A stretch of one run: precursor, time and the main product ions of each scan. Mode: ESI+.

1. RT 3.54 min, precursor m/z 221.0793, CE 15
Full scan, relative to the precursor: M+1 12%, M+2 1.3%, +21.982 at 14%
163.0422 | 100
191.0363 | 94
148.0766 | 80
173.9978 | 69
137.0298 | 59
119.0520 | 57
147.0458 | 53
221.0808 | 53
139.0092 | 51
205.0945 | 47
160.0532 | 44
135.0951 | 41
213.9944 | 41
133.0250 | 40
207.2577 | 39
118.0748 | 37
118.9638 | 36
190.0597 | 34
117.0349 | 33
135.0416 | 33
148.0515 | 31
189.0735 | 31

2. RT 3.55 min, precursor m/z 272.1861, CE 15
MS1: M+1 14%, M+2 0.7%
183.0845 | 100
165.0691 | 97
238.1827 | 94
140.1065 | 84
196.9010 | 77
229.0339 | 76
183.0782 | 73
152.0635 | 73
220.1712 | 71
145.0363 | 69
208.1705 | 69
150.9139 | 66
109.1010 | 60
153.0695 | 60
108.0813 | 55
212.8745 | 54
144.9724 | 53
180.9796 | 53
157.0357 | 52
211.0740 | 50
216.9401 | 50
116.0592 | 48

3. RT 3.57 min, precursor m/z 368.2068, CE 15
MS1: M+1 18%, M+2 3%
288.0579 | 100
105.0720 | 64
167.0054 | 54
232.0703 | 53
191.1082 | 45
300.0184 | 45
326.1341 | 38
107.0858 | 34
134.0924 | 34
140.9889 | 34
184.9230 | 34
202.9671 | 34
170.0612 | 33
143.0689 | 32
289.1077 | 32
119.0480 | 31
137.0978 | 30
324.1631 | 29
246.9851 | 28
163.9634 | 28
145.0992 | 26
213.9718 | 26

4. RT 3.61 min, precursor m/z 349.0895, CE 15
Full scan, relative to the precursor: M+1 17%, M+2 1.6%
166.0867 | 100
187.0116 | 96
240.1087 | 95
128.0496 | 89
126.0260 | 86
130.0646 | 84
139.0189 | 82
161.0303 | 80
180.0400 | 80
245.0792 | 70
245.1006 | 70
184.0039 | 68
186.8450 | 68
266.2978 | 68
133.0863 | 66
186.0005 | 66
159.0843 | 64
163.0037 | 63
205.0178 | 62
206.0864 | 61
256.7337 | 61
123.0427 | 59

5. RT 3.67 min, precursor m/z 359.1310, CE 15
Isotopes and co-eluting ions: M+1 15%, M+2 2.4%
238.0835 | 100
353.3552 | 80
132.9055 | 71
285.0532 | 67
183.0971 | 64
233.0884 | 59
128.0586 | 55
120.0820 | 52
316.0060 | 51
152.0463 | 49
314.1501 | 49
342.0378 | 49
131.0852 | 48
176.9170 | 48
227.0671 | 48
210.9495 | 44
251.1545 | 43
133.0755 | 40
196.0218 | 40
164.1324 | 39
267.8962 | 39
150.0667 | 37

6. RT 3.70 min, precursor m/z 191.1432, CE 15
132.9074 | 100
150.0479 | 55
136.0488 | 52
147.0833 | 47
115.0525 | 45
166.0762 | 32
144.0795 | 32
132.0876 | 29
132.9014 | 29
121.0130 | 29
134.0968 | 24

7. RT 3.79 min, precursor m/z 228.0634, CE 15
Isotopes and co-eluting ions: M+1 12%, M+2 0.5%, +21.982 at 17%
159.9972 | 100
187.0069 | 86
157.9811 | 51
115.0539 | 51
185.9732 | 49
168.0562 | 44
171.0840 | 43
188.0114 | 41
127.0534 | 40
185.9261 | 40
184.9959 | 39
185.9912 | 37
128.0634 | 36
155.0475 | 35
130.0646 | 34
164.8808 | 34
184.9885 | 32
187.9924 | 31
226.0799 | 31
129.0678 | 29
121.9926 | 28
147.1201 | 27

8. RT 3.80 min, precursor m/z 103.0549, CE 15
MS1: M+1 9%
103.0561 | 100
102.0481 | 73
103.0514 | 72

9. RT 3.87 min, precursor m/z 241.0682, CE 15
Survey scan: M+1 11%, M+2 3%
167.1504 | 100
236.8959 | 86
161.0233 | 79
115.0555 | 65
134.8350 | 59
117.9608 | 55
220.0299 | 55
105.0708 | 53
183.9997 | 53
215.0526 | 53
167.0877 | 51
154.0660 | 51
107.0876 | 47
116.0558 | 47
156.1837 | 47
135.0444 | 45
215.1058 | 45
133.0276 | 44
164.0073 | 44
223.1286 | 44
231.7839 | 44
181.0457 | 42

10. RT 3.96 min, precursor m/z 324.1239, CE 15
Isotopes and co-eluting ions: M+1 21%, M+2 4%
123.0822 | 100
209.8722 | 82
160.9904 | 38
181.0336 | 37
234.8652 | 36
146.0735 | 35
186.0162 | 32
276.1637 | 31
152.0678 | 26
219.1066 | 25
110.9785 | 24
125.0583 | 23
226.9459 | 22
275.1293 | 22
169.0852 | 22
223.0417 | 20
165.0546 | 20
239.0235 | 19
147.0953 | 18
187.9219 | 17
165.0715 | 17
206.0814 | 17

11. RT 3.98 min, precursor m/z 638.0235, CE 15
214.0818 | 100
543.3212 | 75
613.3749 | 71
145.0613 | 63
183.1498 | 63
613.8708 | 61
358.8787 | 43
159.1143 | 39
613.3575 | 38
133.0602 | 36
243.8118 | 33
459.6696 | 32
175.1185 | 32
282.1800 | 32
315.2141 | 32
186.0881 | 30
158.0911 | 29
272.0472 | 29
442.7448 | 28
314.1482 | 27
211.1546 | 27
363.2016 | 26

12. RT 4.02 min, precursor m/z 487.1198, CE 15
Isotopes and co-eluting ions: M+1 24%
213.0916 | 100
235.0736 | 80
214.0959 | 24
153.0704 | 18
181.0650 | 17
313.1623 | 11
236.0783 | 11
249.1174 | 4
293.1065 | 4
182.0689 | 3

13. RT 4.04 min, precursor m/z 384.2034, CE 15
347.0919 | 100
208.0494 | 55
207.0671 | 47
110.0366 | 45
165.0682 | 45
152.0598 | 44
178.0097 | 40
211.1291 | 40
206.0257 | 39
238.1296 | 36
347.0142 | 34
208.1004 | 33
342.1975 | 32
141.0709 | 31
369.1404 | 30
188.0748 | 28
194.0165 | 28
321.1526 | 28
310.2097 | 27
361.1015 | 27
207.1136 | 27
212.9350 | 26

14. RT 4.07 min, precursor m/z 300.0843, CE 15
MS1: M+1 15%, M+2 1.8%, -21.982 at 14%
255.1133 | 100
153.0189 | 96
184.0996 | 81
240.0865 | 48
256.0989 | 46
227.0826 | 44
209.1072 | 37
185.1548 | 37
228.0996 | 35
211.0860 | 35
186.0679 | 33
197.0805 | 33
211.0966 | 32
167.0713 | 30
198.0882 | 29
199.0846 | 29
196.0738 | 26
157.0617 | 26
192.9955 | 26
242.9760 | 26
228.1042 | 26
197.0701 | 25

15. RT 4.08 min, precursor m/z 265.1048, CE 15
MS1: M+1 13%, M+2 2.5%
147.0464 | 100
265.1019 | 90
148.9233 | 82
184.8850 | 65
135.0453 | 59
207.1073 | 56
209.0475 | 56
189.0922 | 52
154.0655 | 43
133.0663 | 39
253.9903 | 37
132.9047 | 35
167.0831 | 35
175.0632 | 32
179.0367 | 32
128.9851 | 31
105.0690 | 29
189.1234 | 29
244.0300 | 28
261.1202 | 28
148.0813 | 27
226.0930 | 27

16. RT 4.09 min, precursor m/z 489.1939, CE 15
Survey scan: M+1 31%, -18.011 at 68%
313.1645 | 100
314.1627 | 30
352.3344 | 21
197.0880 | 16
297.0899 | 15
149.0608 | 15
301.0643 | 13
313.0934 | 13
159.0925 | 12
264.0544 | 12
489.2003 | 12
247.9994 | 11
251.0609 | 11
378.0731 | 11
313.2047 | 11
171.1926 | 10
269.0446 | 10
276.8865 | 10
202.0863 | 10
314.2150 | 10
315.1907 | 10
242.9500 | 9

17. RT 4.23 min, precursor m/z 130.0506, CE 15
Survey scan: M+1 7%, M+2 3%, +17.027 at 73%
117.0581 | 100

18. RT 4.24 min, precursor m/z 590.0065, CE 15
434.1404 | 100
435.1431 | 43
416.1288 | 31
398.1207 | 24
358.1193 | 23
550.1536 | 21
375.1213 | 18
385.1201 | 17
239.1818 | 16
114.0939 | 14
249.0633 | 14
248.0316 | 14
417.1352 | 14
398.1530 | 13
386.4584 | 13
319.1236 | 12
502.8954 | 12
310.1086 | 12
260.0331 | 11
418.1407 | 11
551.1647 | 11
184.1200 | 11

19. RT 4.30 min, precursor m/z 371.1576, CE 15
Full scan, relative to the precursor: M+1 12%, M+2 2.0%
194.1246 | 100
193.1187 | 96
371.1584 | 69
199.0205 | 26
195.1266 | 18
217.0310 | 11
367.9777 | 10
130.0297 | 9
280.0881 | 8
200.0260 | 8
204.0208 | 7
276.0680 | 7
337.7408 | 6
128.0057 | 6
214.1555 | 6
128.0024 | 6
135.1179 | 6
201.0245 | 5
182.0171 | 5
369.1461 | 5
280.1889 | 5
109.9717 | 5

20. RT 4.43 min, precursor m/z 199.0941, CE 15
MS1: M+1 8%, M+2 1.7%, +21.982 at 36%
115.0560 | 100
160.0522 | 77
155.0870 | 34
165.0687 | 32
133.9819 | 31
119.9636 | 25
140.9521 | 25
118.9624 | 24
122.9431 | 24
128.0652 | 24
181.0647 | 24
129.0648 | 21
129.0739 | 20
112.9691 | 18
119.0852 | 17
103.0555 | 15
145.0662 | 15
162.9750 | 15
162.0065 | 14
129.0697 | 12

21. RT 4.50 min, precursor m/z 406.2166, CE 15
213.0554 | 100
107.0848 | 27
169.0643 | 26
214.0555 | 26
233.1537 | 22
141.0685 | 20
214.0614 | 19
141.0744 | 18
203.0789 | 15
186.1703 | 13
207.1058 | 12
253.0181 | 12
167.0360 | 11
199.0213 | 11
168.0586 | 11
281.7773 | 10
215.0645 | 10
213.0325 | 10
309.0988 | 10
184.0326 | 9
215.0580 | 9
225.0426 | 9

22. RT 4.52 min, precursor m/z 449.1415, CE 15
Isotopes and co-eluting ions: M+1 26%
213.0545 | 100
203.0714 | 94
274.1436 | 63
137.0588 | 32
361.1021 | 16
275.1241 | 16
160.0534 | 16
227.0594 | 16
277.1796 | 16
146.0381 | 15
161.0597 | 15
131.0481 | 13
194.0414 | 12
169.0659 | 11
209.0500 | 11
276.1645 | 11
403.0899 | 11
104.8805 | 10
228.0623 | 10
230.0594 | 10
231.1226 | 10
171.0467 | 10

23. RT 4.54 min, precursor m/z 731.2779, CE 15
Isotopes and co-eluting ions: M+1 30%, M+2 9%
385.1171 | 100
731.2781 | 61
555.2467 | 41
297.1014 | 24
281.1071 | 20
386.1179 | 19
191.0742 | 18
209.0856 | 15
325.0954 | 14
269.1064 | 11
556.2480 | 10
713.2651 | 9
349.0955 | 7
152.9858 | 6
341.1259 | 6
126.9701 | 6
471.1144 | 6
123.0125 | 6
339.1111 | 6
561.1503 | 5
279.0915 | 4
298.1051 | 4

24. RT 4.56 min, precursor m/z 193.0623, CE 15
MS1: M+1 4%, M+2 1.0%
165.0705 | 100
107.0495 | 56
154.0633 | 35
154.0144 | 34
133.0131 | 24
175.1093 | 24
134.0718 | 21
134.0952 | 21
178.0834 | 21
133.0981 | 20
144.9679 | 20
147.9984 | 20
129.9590 | 19
153.0679 | 17
134.9750 | 16
153.1274 | 15

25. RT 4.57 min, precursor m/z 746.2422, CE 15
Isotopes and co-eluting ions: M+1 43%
266.0634 | 100
292.0742 | 92
403.0872 | 87
400.0852 | 74
284.0690 | 70
401.0897 | 54
279.0674 | 46
135.1168 | 43
533.1838 | 40
382.0675 | 39
147.9985 | 38
310.0868 | 37
400.0761 | 35
576.1190 | 35
535.1987 | 32
266.0565 | 30
552.2039 | 29
195.9455 | 28
572.2225 | 28
551.1967 | 26
536.2096 | 25
280.0727 | 23

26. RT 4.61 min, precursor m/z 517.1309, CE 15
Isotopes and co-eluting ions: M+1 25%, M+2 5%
265.0833 | 100
243.1028 | 98
250.0615 | 27
265.0904 | 24
266.0852 | 17
244.1034 | 16
250.0545 | 15
196.0530 | 13
159.0820 | 11
475.0835 | 8
183.0815 | 8
243.1849 | 8
421.0122 | 8
242.1487 | 8
211.0772 | 6
350.3258 | 6
420.1320 | 6
135.0297 | 6
300.8193 | 6
315.0653 | 5
160.0025 | 5
305.9187 | 5

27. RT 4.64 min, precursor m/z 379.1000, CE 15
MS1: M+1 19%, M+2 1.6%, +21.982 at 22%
296.1905 | 100
209.9533 | 89
138.0933 | 84
161.0957 | 82
223.0377 | 78
338.0176 | 78
139.8870 | 76
264.9681 | 69
295.1917 | 67
364.0934 | 67
144.9122 | 64
323.0737 | 60
205.0865 | 58
155.0817 | 56
298.8068 | 56
205.8368 | 53
274.0449 | 53
300.0547 | 53
117.0712 | 51
129.1019 | 51
144.0718 | 51
166.0881 | 51

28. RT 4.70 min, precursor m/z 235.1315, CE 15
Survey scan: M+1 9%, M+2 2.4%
132.9042 | 100
150.9151 | 78
149.9096 | 55
151.1142 | 53
133.9108 | 49
149.9033 | 38
134.9816 | 35
183.9258 | 34
168.0783 | 32
175.9287 | 32
197.0462 | 32
115.0303 | 28
109.0644 | 26
168.9267 | 26
134.9119 | 24
147.9122 | 24
170.9193 | 24
175.0081 | 24
138.9660 | 23
147.0713 | 23
152.0112 | 23
160.0919 | 23

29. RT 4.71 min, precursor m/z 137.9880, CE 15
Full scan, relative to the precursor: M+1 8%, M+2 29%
116.9744 | 100
113.0392 | 50

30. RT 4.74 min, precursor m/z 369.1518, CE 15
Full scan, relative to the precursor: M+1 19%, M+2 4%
229.0169 | 100
133.0615 | 78
271.7687 | 77
363.4382 | 62
167.0515 | 61
369.1486 | 58
193.1152 | 54
107.0519 | 49
308.0532 | 47
331.0163 | 45
199.0207 | 44
192.9220 | 42
229.9872 | 42
282.0994 | 42
135.1163 | 41
183.1203 | 41
224.0613 | 41
350.0322 | 41
123.0093 | 39
300.1569 | 39
128.0609 | 39
272.1500 | 38

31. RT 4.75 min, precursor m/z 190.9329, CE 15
161.0934 | 100
143.0902 | 96
132.9056 | 87
107.0514 | 79
105.0679 | 74
115.0559 | 71
111.0080 | 55
108.0510 | 53
135.0452 | 49
162.1034 | 47
134.0805 | 39
123.0840 | 38
147.1174 | 37
133.9910 | 32
112.9596 | 28
151.9115 | 26

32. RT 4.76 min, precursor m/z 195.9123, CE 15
152.0627 | 100
168.0585 | 87
133.1004 | 85
136.0502 | 59
157.0986 | 57
138.0678 | 56
158.9604 | 56
131.0176 | 49
149.0589 | 46
113.0382 | 41
105.0349 | 41
139.0556 | 36
165.0568 | 36
141.0675 | 34
114.9716 | 32
121.9895 | 31
153.0693 | 31
131.9491 | 25

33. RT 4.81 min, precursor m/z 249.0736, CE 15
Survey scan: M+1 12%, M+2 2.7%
149.9069 | 100
132.9050 | 70
167.9166 | 35
161.0588 | 23
150.9148 | 21
173.0604 | 16
168.9259 | 16
203.1094 | 14
190.9330 | 12
208.9465 | 9
208.0187 | 9
150.9065 | 8
130.9093 | 8
133.1029 | 7
223.1220 | 7
151.9211 | 7
131.0514 | 7
167.0419 | 7
207.0520 | 6
118.0240 | 6
128.0614 | 6
133.9011 | 6

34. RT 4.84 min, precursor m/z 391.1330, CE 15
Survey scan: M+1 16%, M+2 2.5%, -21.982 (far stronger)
194.0194 | 100
391.1365 | 97
289.0822 | 65
221.0004 | 60
149.0243 | 47
231.2319 | 41
270.0885 | 37
272.0513 | 36
316.0732 | 36
104.9913 | 33
272.8715 | 32
201.0720 | 31
304.0513 | 31
187.0061 | 29
233.2401 | 29
144.9862 | 28
150.9132 | 28
312.8332 | 28
128.0645 | 27
322.0655 | 27
206.8210 | 27
263.7169 | 26

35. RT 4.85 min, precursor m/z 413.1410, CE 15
180.0482 | 100
308.2043 | 97
413.1461 | 84
106.0733 | 83
187.1097 | 76
105.0734 | 73
188.8613 | 65
343.8446 | 65
190.0464 | 62
237.1145 | 60
301.1354 | 59
237.1025 | 57
223.1663 | 56
133.9867 | 54
232.8564 | 54
240.0378 | 52
180.9647 | 49
249.8379 | 48
284.8165 | 48
154.0734 | 44
128.8936 | 43
148.0000 | 43

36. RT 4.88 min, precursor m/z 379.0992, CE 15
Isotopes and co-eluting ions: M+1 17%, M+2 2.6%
328.2870 | 100
175.0213 | 80
141.0705 | 70
157.0997 | 64
211.2480 | 62
238.0713 | 53
286.8043 | 51
268.1813 | 50
235.7588 | 46
299.2421 | 45
128.0658 | 45
289.8590 | 42
181.1024 | 41
170.1040 | 39
216.0923 | 39
282.9156 | 39
288.8725 | 39
121.0081 | 39
193.1042 | 39
267.1686 | 38
223.1089 | 38
233.1526 | 38

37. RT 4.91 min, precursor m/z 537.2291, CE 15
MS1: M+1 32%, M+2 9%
361.1989 | 100
343.1887 | 34
177.0175 | 18
298.0816 | 12
344.1904 | 10
438.3903 | 10
363.1991 | 9
370.9297 | 8
362.2109 | 8
521.3080 | 8
342.0319 | 8
257.0877 | 8
301.0710 | 8
229.0301 | 7
260.3291 | 7
266.0195 | 7
334.8588 | 7
444.7304 | 7
167.9877 | 7
156.0797 | 7
286.0120 | 7
333.1438 | 7

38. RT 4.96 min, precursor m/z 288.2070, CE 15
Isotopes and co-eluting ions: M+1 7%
288.2075 | 100
145.1065 | 75
144.1017 | 56
129.0781 | 44
105.1041 | 39
247.1223 | 32
161.1295 | 30
105.0705 | 27
119.0833 | 25
198.1332 | 25
115.0560 | 24
130.0816 | 22
210.9895 | 22
217.8438 | 22
203.0640 | 21
212.8737 | 21
119.0873 | 21
228.1354 | 20
146.1091 | 19
227.8828 | 19
129.0841 | 17
144.1090 | 17

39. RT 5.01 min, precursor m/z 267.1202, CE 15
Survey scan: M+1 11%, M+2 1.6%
267.1201 | 100
207.0879 | 16
156.8902 | 11
177.0785 | 11
224.1053 | 11
153.8989 | 10
147.1194 | 10
184.8871 | 9
199.2354 | 9
153.0703 | 9
168.0706 | 9
165.0574 | 8
166.1793 | 8
220.0217 | 8
132.9050 | 8
146.1069 | 8
174.8980 | 8
252.1626 | 8
179.0907 | 8
111.9660 | 7
149.9065 | 7
172.1230 | 7

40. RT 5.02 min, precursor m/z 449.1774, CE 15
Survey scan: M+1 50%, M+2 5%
189.0545 | 100
449.1764 | 94
274.1432 | 65
171.0447 | 24
133.0665 | 9
161.0596 | 9
115.0539 | 9
275.1578 | 8
147.0417 | 8
152.1065 | 7
123.0415 | 6
190.0605 | 6
190.0557 | 5
277.1755 | 5
383.2879 | 4
150.0391 | 4
199.9652 | 4
150.0904 | 4
179.0383 | 4
343.1697 | 3
371.8662 | 3
415.3791 | 3

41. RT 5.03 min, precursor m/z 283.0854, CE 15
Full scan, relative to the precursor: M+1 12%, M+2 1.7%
144.1031 | 100
227.1267 | 47
125.0970 | 17
129.0761 | 16
179.0385 | 10
145.1041 | 9
223.0616 | 9
209.8775 | 8
149.0589 | 7
177.0548 | 7
227.8839 | 6
105.0730 | 6
171.0816 | 6
229.1263 | 6
265.0936 | 5
170.8640 | 5
205.0526 | 5
106.0649 | 5
241.1600 | 4
209.8715 | 4
174.0365 | 4
199.0647 | 4

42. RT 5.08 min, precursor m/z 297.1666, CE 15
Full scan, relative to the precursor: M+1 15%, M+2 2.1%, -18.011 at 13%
227.1428 | 100
182.9402 | 96
143.0838 | 92
173.1321 | 87
274.8027 | 77
163.9698 | 68
139.8660 | 64
167.9193 | 64
175.9075 | 64
297.1645 | 64
196.0522 | 62
190.0041 | 59
189.8741 | 57
162.0000 | 55
215.8578 | 55
159.0895 | 53
255.0952 | 53
213.8852 | 51
132.9970 | 50
148.9908 | 49
161.0053 | 49
283.2401 | 49

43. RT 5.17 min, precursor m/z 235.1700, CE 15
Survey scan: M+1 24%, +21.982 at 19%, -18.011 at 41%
149.9073 | 100
132.9044 | 76
150.9158 | 60
133.9111 | 53
204.0806 | 30
134.8944 | 27
130.9082 | 22
119.0853 | 19
218.9290 | 17
136.9114 | 16
159.1135 | 16
166.0727 | 15
167.9170 | 15
189.0801 | 15
147.9098 | 14
174.9001 | 13
132.9963 | 13
131.9151 | 12
152.9067 | 12
131.0860 | 12
150.9244 | 11
178.9099 | 11

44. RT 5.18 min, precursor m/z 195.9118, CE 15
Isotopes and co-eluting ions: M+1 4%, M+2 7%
121.0701 | 100
170.0363 | 100
121.9905 | 87
169.0961 | 87
113.9659 | 74
110.0723 | 71
128.0598 | 68
158.1174 | 65
123.0799 | 61
121.9741 | 58
164.0825 | 52
131.0869 | 48

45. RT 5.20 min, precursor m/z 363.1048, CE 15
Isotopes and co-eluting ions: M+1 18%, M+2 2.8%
239.1947 | 100
199.0230 | 92
187.0701 | 79
298.2225 | 73
233.8596 | 70
340.7664 | 68
245.0348 | 63
127.1047 | 62
267.9802 | 59
124.9918 | 58
113.0513 | 55
345.7514 | 55
188.0068 | 52
309.9967 | 52
363.1095 | 52
102.9784 | 51
279.9058 | 51
200.0416 | 49
264.1634 | 49
153.0666 | 48
137.0271 | 46
188.0775 | 45

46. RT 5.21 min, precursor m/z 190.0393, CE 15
153.0020 | 100
119.0497 | 78
131.0860 | 69
135.0439 | 61
102.0462 | 56
138.9709 | 53
148.9881 | 53
151.0560 | 53
133.0929 | 50
133.0299 | 47
170.0068 | 43
121.0159 | 39
152.0705 | 35
132.9051 | 31
104.9574 | 29
151.1116 | 29
134.0161 | 27
144.0558 | 27

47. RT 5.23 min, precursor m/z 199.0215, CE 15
129.0694 | 100
141.0689 | 79
115.0538 | 53
108.9762 | 49
143.0856 | 49
169.0639 | 49
117.9552 | 47
160.9918 | 47
147.0798 | 42
124.0222 | 40
165.9906 | 40
115.9613 | 39
144.0816 | 37
142.0796 | 33
149.1897 | 33
187.0092 | 32
132.0898 | 30
128.0659 | 29
154.0728 | 28
168.9877 | 28
183.0517 | 28
150.0489 | 26

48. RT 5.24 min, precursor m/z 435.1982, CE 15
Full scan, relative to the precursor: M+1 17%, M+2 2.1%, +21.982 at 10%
278.0193 | 100
220.0188 | 95
278.0248 | 95
203.9874 | 81
290.0243 | 74
274.9980 | 74
276.0079 | 47
220.9900 | 43
291.0232 | 42
279.0260 | 32
194.0058 | 31
304.0373 | 30
221.0117 | 29
202.9820 | 29
131.0519 | 25
205.9867 | 25
185.9793 | 24
175.9880 | 23
133.0640 | 23
202.9771 | 23
221.9933 | 22
204.9890 | 20

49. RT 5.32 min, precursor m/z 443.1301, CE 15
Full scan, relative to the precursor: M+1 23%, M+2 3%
267.1002 | 100
269.0808 | 33
120.9850 | 26
346.9655 | 26
142.9352 | 23
152.0770 | 22
439.2112 | 22
149.0984 | 21
267.2146 | 20
362.1732 | 20
400.2194 | 20
278.9298 | 20
328.8136 | 20
191.1464 | 19
154.9801 | 18
120.9910 | 18
191.0356 | 17
220.0177 | 17
323.0110 | 17
162.9866 | 16
360.9348 | 16
290.0094 | 15

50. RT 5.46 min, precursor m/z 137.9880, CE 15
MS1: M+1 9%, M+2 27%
115.0546 | 100
114.0449 | 40

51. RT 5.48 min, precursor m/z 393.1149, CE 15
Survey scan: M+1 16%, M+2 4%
217.0872 | 100
237.0944 | 57
125.1176 | 45
122.8413 | 43
149.0616 | 43
218.0855 | 37
363.8551 | 36
210.9481 | 36
341.6872 | 36
121.8385 | 34
214.2091 | 33
338.1201 | 33
375.0998 | 33
208.0472 | 32
380.6926 | 29
187.1075 | 28
338.2563 | 28
175.0331 | 26
284.2994 | 26
148.9715 | 26
372.4100 | 26
230.9473 | 25

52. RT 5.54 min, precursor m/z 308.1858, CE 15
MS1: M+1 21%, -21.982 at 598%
209.8735 | 100
250.8998 | 37
227.8846 | 27
210.8763 | 26
192.8703 | 15
146.0698 | 10
210.8814 | 10
207.8792 | 10
145.0643 | 9
123.0414 | 8
165.0910 | 8
245.8939 | 8
147.0792 | 7
210.1502 | 7
252.8993 | 6
211.8691 | 6
277.2428 | 6
148.0885 | 5
272.8065 | 5
119.0852 | 5
197.0462 | 5
275.3235 | 4

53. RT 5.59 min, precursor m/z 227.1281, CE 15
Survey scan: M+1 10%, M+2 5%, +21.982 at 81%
132.9043 | 100
149.9061 | 37
168.0576 | 30
223.0957 | 20
181.0901 | 18
198.0894 | 18
202.0860 | 14
156.0799 | 14
183.1174 | 13
108.0237 | 12
129.0695 | 12
211.0812 | 10
115.9725 | 9
224.1004 | 9
117.1246 | 9
152.9976 | 9
154.0130 | 9
185.9280 | 9
116.9334 | 8
124.9004 | 8
147.9673 | 8
151.9267 | 8

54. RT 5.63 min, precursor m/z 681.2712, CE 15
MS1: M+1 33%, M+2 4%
361.0732 | 100
681.2689 | 39
362.0758 | 15
203.0538 | 5
185.0427 | 4
119.0112 | 4
363.0827 | 4

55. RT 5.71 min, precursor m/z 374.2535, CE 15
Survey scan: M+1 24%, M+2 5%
374.2484 | 100
165.0921 | 98
233.0599 | 79
144.0935 | 71
299.0539 | 66
247.1747 | 56
361.1386 | 56
141.0171 | 52
195.1169 | 52
208.0052 | 52
212.8901 | 52
254.1662 | 52
337.1734 | 51
106.0712 | 49
144.9727 | 49
280.9561 | 49
142.0771 | 48
151.0051 | 48
176.0638 | 48
298.8602 | 48
193.1073 | 47
216.1102 | 46

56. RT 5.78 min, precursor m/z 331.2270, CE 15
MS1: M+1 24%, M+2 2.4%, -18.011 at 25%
143.0873 | 100
107.0854 | 87
253.1971 | 83
125.0980 | 77
249.8333 | 71
255.2143 | 57
232.8310 | 56
133.9829 | 55
239.1846 | 55
253.0932 | 55
159.1174 | 52
287.1310 | 51
173.0984 | 49
199.1437 | 49
157.1034 | 47
227.1228 | 47
127.0561 | 43
185.0968 | 43
271.2135 | 42
155.0877 | 39
295.2021 | 39
254.2089 | 39

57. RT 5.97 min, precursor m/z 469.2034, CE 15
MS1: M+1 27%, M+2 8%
297.1096 | 100
213.0913 | 61
293.1748 | 38
235.0729 | 29
295.1885 | 11
165.0909 | 7
294.1773 | 7
429.0935 | 5
297.1660 | 5
181.0624 | 5
293.1341 | 5
220.0500 | 5
139.0592 | 4
152.0622 | 4
275.1612 | 4
345.1792 | 4
278.1499 | 3
159.1162 | 3
182.0721 | 3
166.0937 | 3
210.0014 | 3
294.1095 | 3

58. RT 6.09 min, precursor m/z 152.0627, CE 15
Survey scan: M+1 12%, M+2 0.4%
152.0626 | 100
126.0486 | 10
150.0482 | 7
102.0466 | 2
111.1433 | 1
122.8955 | 1
113.9635 | 1
150.1469 | 1
133.1232 | 1
150.0023 | 1
114.8381 | 1
126.1316 | 1
122.9127 | 1
150.0684 | 1
120.8327 | 1
106.0791 | 1
142.9667 | 1
108.0260 | 1
123.0239 | 1
125.0368 | 1

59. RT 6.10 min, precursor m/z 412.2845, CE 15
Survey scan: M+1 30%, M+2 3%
237.1502 | 100
133.1033 | 83
236.1362 | 47
227.1443 | 45
192.1486 | 39
235.1315 | 36
128.0645 | 35
145.1034 | 35
136.0520 | 33
237.1418 | 31
144.1026 | 29
223.1525 | 29
237.1853 | 29
249.1580 | 26
275.0275 | 26
177.1287 | 25
199.0267 | 24
239.1704 | 24
166.9810 | 23
136.0564 | 23
159.0794 | 22
151.0776 | 21

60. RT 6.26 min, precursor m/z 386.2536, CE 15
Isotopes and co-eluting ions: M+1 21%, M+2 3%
107.0868 | 100
107.0503 | 93
144.0998 | 93
180.0949 | 87
128.0626 | 80
157.1026 | 77
220.1359 | 64
203.1798 | 53
135.0814 | 52
251.0887 | 47
136.0526 | 44
225.1298 | 44
271.1632 | 44
270.1921 | 43
347.1575 | 43
367.1736 | 43
201.0591 | 41
234.0373 | 41
259.1492 | 41
131.0866 | 40
147.0458 | 40
301.1202 | 40

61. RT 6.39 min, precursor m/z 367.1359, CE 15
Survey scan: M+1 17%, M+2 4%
327.0562 | 100
162.0918 | 56
297.0435 | 52
203.0737 | 50
171.0451 | 45
309.2508 | 37
327.0637 | 33
144.0584 | 30
213.9698 | 29
169.0658 | 27
209.1376 | 26
211.1461 | 26
367.1316 | 26
115.0572 | 26
120.0909 | 26
133.9835 | 26
326.0759 | 26
235.1492 | 25
111.9992 | 25
241.0853 | 24
325.1806 | 24
274.1440 | 23

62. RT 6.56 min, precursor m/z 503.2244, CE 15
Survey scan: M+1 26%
329.2086 | 100
330.2118 | 20
485.2507 | 13
331.2210 | 8
486.2521 | 7
157.0635 | 7
503.2289 | 7
330.1371 | 7
328.2552 | 6
195.0713 | 6
162.1146 | 6
331.2304 | 6
234.9588 | 5
180.1004 | 5
331.1550 | 5
331.1218 | 5
328.1979 | 4
329.2540 | 4
320.0879 | 4
277.2159 | 4
327.1661 | 4
147.1209 | 4

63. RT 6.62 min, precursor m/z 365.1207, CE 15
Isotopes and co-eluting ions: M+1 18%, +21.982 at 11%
203.0704 | 100
327.0554 | 80
288.1581 | 55
139.0534 | 50
347.2213 | 27
115.0539 | 25
155.0888 | 23
213.9709 | 23
199.0718 | 20
218.1356 | 20
132.9972 | 19
137.0595 | 19
287.2809 | 18
151.0034 | 17
175.0225 | 16
177.9834 | 16
349.2013 | 16
144.0578 | 16
259.1498 | 16
348.2126 | 15
157.1053 | 15
158.1015 | 14

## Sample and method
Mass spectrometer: Waters SYNAPT G2-S
